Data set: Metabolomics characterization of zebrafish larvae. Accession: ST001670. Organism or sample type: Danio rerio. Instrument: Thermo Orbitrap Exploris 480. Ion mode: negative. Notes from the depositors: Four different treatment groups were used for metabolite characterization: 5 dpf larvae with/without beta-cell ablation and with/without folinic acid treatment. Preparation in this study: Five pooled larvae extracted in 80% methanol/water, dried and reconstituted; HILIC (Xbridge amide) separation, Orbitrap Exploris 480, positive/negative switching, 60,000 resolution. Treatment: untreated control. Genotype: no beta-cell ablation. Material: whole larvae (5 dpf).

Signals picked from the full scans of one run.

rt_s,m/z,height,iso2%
210,162.982,5.6e4,-
211,152.939,7.3e4,-
211,153.869,1.7e5,-
211,132.900,1.4e5,-
212,85.029,4.7e5,-
212,135.895,3.6e5,41
212,563.347,3.5e5,-
212,92.928,3.1e5,-
212,254.015,2.7e5,-
212,211.061,2.6e5,-
212,199.025,2.4e5,-
212,789.548,2.4e5,-
212,610.334,1.8e5,-
212,580.362,1.7e5,-
212,286.912,1.7e5,-
212,331.072,1.3e5,-
212,864.569,1.2e5,-
212,470.130,8.1e4,-
212,438.104,7.6e4,-
212,182.009,5.6e4,-
213,141.019,3.7e5,-
214,279.039,6.4e4,-
215,191.020,3.8e5,-
215,130.957,3.3e5,-
215,214.028,1.4e5,-
215,196.029,7.6e4,-
215,92.928,4.7e5,-
215,220.986,3.5e5,-
215,256.988,2.6e5,-
215,286.912,1.4e5,-
215,158.871,8.8e4,-
215,146.035,7.0e4,-
215,202.091,5.9e4,-
215,95.014,5.8e4,-
215,365.102,5.7e4,-
216,167.837,3.2e5,-
216,363.105,1.5e5,-
216,222.983,1.1e5,-
216,268.023,9.9e4,-
216,250.996,5.5e4,-
217,160.868,7.6e4,-
217,341.907,5.5e4,-
217,234.802,5.4e4,-
217,558.312,4.0e5,-
217,862.503,8.1e4,-
217,254.093,7.0e4,-
217,96.922,5.7e4,-
218,79.030,5.3e5,-
218,141.019,3.4e5,-
218,94.925,3.0e5,-
218,95.025,2.5e5,-
218,171.832,2.3e5,-
218,293.055,1.8e5,-
218,178.859,1.4e5,-
218,234.063,1.4e5,-
218,218.970,1.3e5,-
218,221.030,1.3e5,-
218,315.075,9.6e4,-
218,314.066,9.3e4,-
218,259.057,7.3e4,-
218,302.066,6.4e4,-
218,173.829,6.1e4,-
219,92.928,4.4e5,-
219,273.020,4.4e5,-
219,85.030,4.2e5,-
219,215.129,2.6e5,-
219,113.024,2.3e5,-
219,144.923,7.6e4,-
219,295.052,6.4e4,-
219,224.999,6.4e4,-
219,344.907,6.0e4,-
219,178.087,5.9e4,-
219,80.975,1.8e5,-
219,289.068,9.1e4,-
219,782.477,7.2e4,-
219,582.334,6.0e4,-
220,269.007,2.6e5,-
220,201.004,2.1e5,-
220,559.316,1.3e5,-
220,185.004,1.1e5,-
220,236.981,8.9e4,-
220,329.055,5.5e4,-
221,554.302,5.6e5,-
221,584.349,4.7e5,33
221,208.935,3.3e5,-
221,364.098,3.2e5,-
221,194.906,2.4e5,-
221,860.500,2.2e5,-
221,576.286,1.9e5,25
221,210.932,1.6e5,-
221,464.315,1.5e5,-
221,372.304,1.5e5,34
221,272.026,1.4e5,-
221,257.064,1.0e5,-
221,256.013,9.6e4,-
221,332.059,8.7e4,-
221,277.007,8.4e4,-
221,224.082,7.5e4,-
221,526.293,6.9e4,-
221,236.799,6.0e4,-
221,232.801,5.2e4,-
221,92.928,4.8e5,-
221,141.019,3.1e5,-
222,117.027,5.0e5,-
222,132.954,1.4e5,-
222,182.857,7.8e4,-
223,79.030,3.3e5,-
223,136.863,1.1e5,-
224,80.975,3.3e5,-
224,241.030,2.4e5,-
224,555.305,1.4e5,-
224,175.001,1.2e5,-
224,568.362,6.6e4,-
225,202.090,5.8e4,-
226,524.278,3.8e5,-
226,544.318,3.1e5,-
226,183.007,3.0e5,-
226,173.004,3.0e5,-
226,85.029,2.9e5,-
226,565.362,2.1e5,-
226,612.380,1.2e5,30
226,582.377,6.9e4,-
226,890.521,6.2e4,-
226,202.066,5.7e4,-
226,217.028,5.7e4,-
226,190.039,5.6e4,-
226,279.004,5.3e4,-
226,554.345,1.8e5,-
226,277.060,1.0e5,-
226,541.333,5.7e4,-
228,546.316,1.2e5,-
228,545.321,8.5e4,-
228,572.349,8.3e4,-
228,537.331,4.7e5,6
228,132.868,3.3e5,-
228,134.865,2.3e5,-
229,99.009,5.5e5,-
229,540.331,1.5e5,-
229,153.004,5.2e4,-
230,80.975,3.9e5,-
230,82.972,2.2e5,-
230,534.305,1.0e5,-
230,94.991,9.5e4,-
230,586.366,9.1e4,45
230,838.006,7.0e4,-
230,588.260,5.5e4,-
230,117.056,2.8e5,-
231,96.988,5.2e4,-
231,838.672,5.2e4,-
232,80.975,4.0e5,-
232,358.017,1.7e5,-
232,72.943,1.5e5,-
232,70.946,1.2e5,-
232,202.091,5.4e4,-
232,499.656,5.2e4,-
232,506.325,3.8e5,-
232,140.976,1.5e5,-
232,142.973,1.4e5,-
232,659.057,1.3e5,-
232,195.976,9.7e4,-
232,193.979,9.0e4,-
232,87.973,7.1e4,-
232,197.973,6.0e4,-
232,329.483,5.8e4,-
232,355.984,5.3e4,-
233,498.263,6.1e4,-
234,85.029,2.5e5,-
234,158.939,2.2e5,-
234,528.286,1.3e5,-
234,243.028,1.2e5,-
234,94.925,3.1e5,-
234,117.056,2.6e5,-
234,838.512,7.3e4,-
234,661.054,7.1e4,-
234,516.286,6.2e4,-
234,660.058,6.0e4,-
234,837.506,5.7e4,-
235,478.294,4.5e5,-
236,494.325,2.0e5,-
236,166.018,1.8e5,-
236,466.294,1.7e5,-
236,343.072,1.6e5,-
236,516.323,1.4e5,53
236,182.862,7.3e4,-
236,177.023,6.3e4,-
237,177.860,1.1e5,-
237,183.056,9.3e4,-
237,103.015,9.0e4,-
237,286.003,7.4e4,-
238,100.934,8.4e4,-
238,99.009,5.6e5,-
238,233.030,5.0e5,-
238,169.834,4.6e5,-
238,255.028,4.6e5,-
238,79.030,4.6e5,-
238,332.045,4.0e5,-
238,441.080,3.4e5,34
238,508.341,2.9e5,-
238,260.051,2.7e5,-
238,223.001,2.1e5,-
238,171.832,2.1e5,-
238,129.019,1.8e5,-
238,180.860,1.7e5,-
238,300.040,1.6e5,-
238,221.081,1.2e5,-
238,116.024,1.2e5,-
238,218.970,1.2e5,-
238,174.861,1.2e5,-
238,176.859,1.0e5,-
238,328.045,9.7e4,-
238,476.278,9.3e4,-
238,251.081,9.0e4,-
238,344.906,8.9e4,-
238,158.871,8.3e4,-
238,212.067,7.9e4,-
238,371.105,7.9e4,-
238,254.045,7.6e4,-
238,502.270,7.4e4,-
238,160.868,7.3e4,-
238,179.860,7.3e4,-
238,71.014,7.0e4,-
238,144.923,6.7e4,-
238,193.035,6.5e4,-
238,241.012,6.1e4,-
238,220.971,6.0e4,-
238,173.829,5.9e4,-
238,230.801,5.4e4,-
239,278.090,4.6e5,-
239,356.099,3.7e5,-
239,167.837,3.5e5,-
239,273.128,3.3e5,-
239,85.030,3.1e5,-
239,186.114,2.7e5,-
239,192.067,2.6e5,-
239,277.096,2.1e5,-
239,180.067,1.8e5,-
239,183.016,1.6e5,-
239,199.011,1.6e5,-
239,373.078,1.3e5,-
239,111.020,1.2e5,-
239,232.048,9.9e4,-
239,461.114,8.6e4,-
239,210.077,8.4e4,-
239,112.999,8.4e4,-
239,241.997,7.8e4,-
239,178.087,7.1e4,-
239,173.046,6.8e4,-
239,87.020,6.7e4,-
239,617.273,6.6e4,-
239,182.023,6.5e4,-
239,329.055,6.3e4,-
239,223.074,6.1e4,-
239,202.091,5.8e4,-
239,239.013,5.6e4,-
239,208.098,5.5e4,-
239,342.906,5.4e4,-
239,276.055,5.3e4,-
240,137.036,1.7e5,-
240,210.044,1.7e5,-
240,208.061,1.4e5,-
240,115.004,1.0e5,-
240,352.013,8.4e4,-
240,275.036,6.0e4,-
240,475.172,5.7e4,-
240,341.051,5.5e4,-
240,405.104,5.5e4,-
240,257.025,1.4e5,-
241,470.130,6.1e4,-
241,189.004,5.3e4,-
242,154.026,3.7e5,-
243,166.103,4.9e5,-
243,88.004,4.5e5,-
243,153.869,1.8e5,66
243,162.023,1.3e5,-
243,168.037,7.1e4,-
243,165.099,6.5e4,-
243,893.544,1.8e5,-
243,280.036,6.7e4,-
244,166.051,2.0e5,-
245,117.056,3.1e5,-
245,115.040,2.1e5,-
245,138.067,1.5e5,-
246,88.004,4.4e5,-
248,193.086,2.7e5,-
248,194.049,1.5e5,-
248,896.544,9.8e4,-
248,259.130,5.5e4,-
249,202.066,5.4e4,-
249,171.030,1.1e5,-
249,274.068,5.2e4,-
250,85.030,2.2e5,-
250,103.015,8.2e4,-
250,102.957,5.5e4,-
250,148.092,5.3e4,-
251,101.024,2.8e5,-
251,223.798,8.1e4,-
252,159.030,1.3e5,-
252,131.010,6.9e4,-
253,187.072,5.1e4,-
253,104.025,2.9e5,-
253,234.080,2.5e5,-
253,137.986,7.4e4,-
254,106.041,1.3e5,-
254,247.046,5.4e4,-
254,221.801,5.1e4,-
256,172.958,3.8e5,-
256,208.935,1.9e5,-
256,232.925,1.8e5,-
256,277.086,1.5e5,-
256,194.906,1.4e5,-
256,242.123,1.4e5,-
256,286.912,1.1e5,-
256,210.932,7.9e4,-
256,370.869,5.4e4,-
256,196.994,5.2e4,-
257,263.044,5.4e4,-
257,338.088,5.2e4,-
258,79.030,4.7e5,-
258,201.113,3.6e5,-
258,836.517,1.9e5,-
258,165.041,1.2e5,-
258,174.964,8.2e4,-
258,187.061,7.4e4,-
258,196.029,6.0e4,-
259,219.051,2.0e5,-
260,201.040,1.8e5,-
260,201.027,7.2e4,-
261,237.017,1.2e5,-
261,244.046,6.8e4,-
261,202.116,5.2e4,-
262,105.038,1.1e5,-
264,270.040,4.7e5,-
264,88.004,4.4e5,-
264,272.037,1.6e5,-
264,114.936,6.7e4,-
264,116.929,4.9e5,-
265,104.025,2.6e5,-
265,611.158,6.8e4,-
266,469.134,5.0e5,-
266,420.098,2.4e5,-
266,332.058,2.3e5,-
266,236.069,1.5e5,-
266,480.119,8.4e4,-
266,302.051,6.2e4,-
266,170.046,5.5e4,-
266,341.051,5.5e4,-
266,238.913,5.2e4,-
267,130.957,8.4e4,-
267,354.040,6.0e4,-
268,88.004,4.5e5,-
268,104.025,3.1e5,-
270,99.009,5.5e5,-
270,283.264,4.2e5,-
270,281.249,3.8e5,-
270,235.060,3.7e5,-
270,85.030,3.4e5,-
270,159.939,3.2e5,-
270,362.072,2.9e5,-
270,153.086,2.8e5,-
270,297.059,2.5e5,-
270,293.176,2.3e5,-
270,191.108,2.1e5,-
270,208.986,2.0e5,-
270,153.992,1.9e5,-
270,352.043,1.7e5,-
270,141.020,1.5e5,-
270,161.936,1.5e5,-
270,635.195,1.2e5,-
270,259.112,1.2e5,-
270,215.073,1.2e5,-
270,73.522,1.1e5,-
270,357.080,1.1e5,-
270,377.055,1.0e5,-
270,389.055,8.8e4,-
270,376.087,8.7e4,-
270,421.082,8.7e4,-
270,232.925,8.4e4,-
270,588.170,8.2e4,-
270,280.031,8.2e4,-
270,210.983,8.0e4,-
270,259.076,8.0e4,-
270,222.063,7.4e4,-
270,266.015,6.8e4,-
270,178.037,6.3e4,-
270,227.202,6.3e4,-
270,162.982,6.2e4,-
270,895.560,6.0e4,-
270,198.054,5.5e4,-
270,421.101,5.5e4,-
270,244.985,5.5e4,-
270,298.042,5.4e4,-
270,343.061,5.4e4,-
270,116.929,5.2e5,-
270,255.233,3.3e5,-
270,95.025,2.8e5,-
270,845.545,2.7e5,-
270,760.492,8.5e4,-
270,862.561,8.3e4,-
270,863.563,7.5e4,-
270,130.931,7.0e4,-
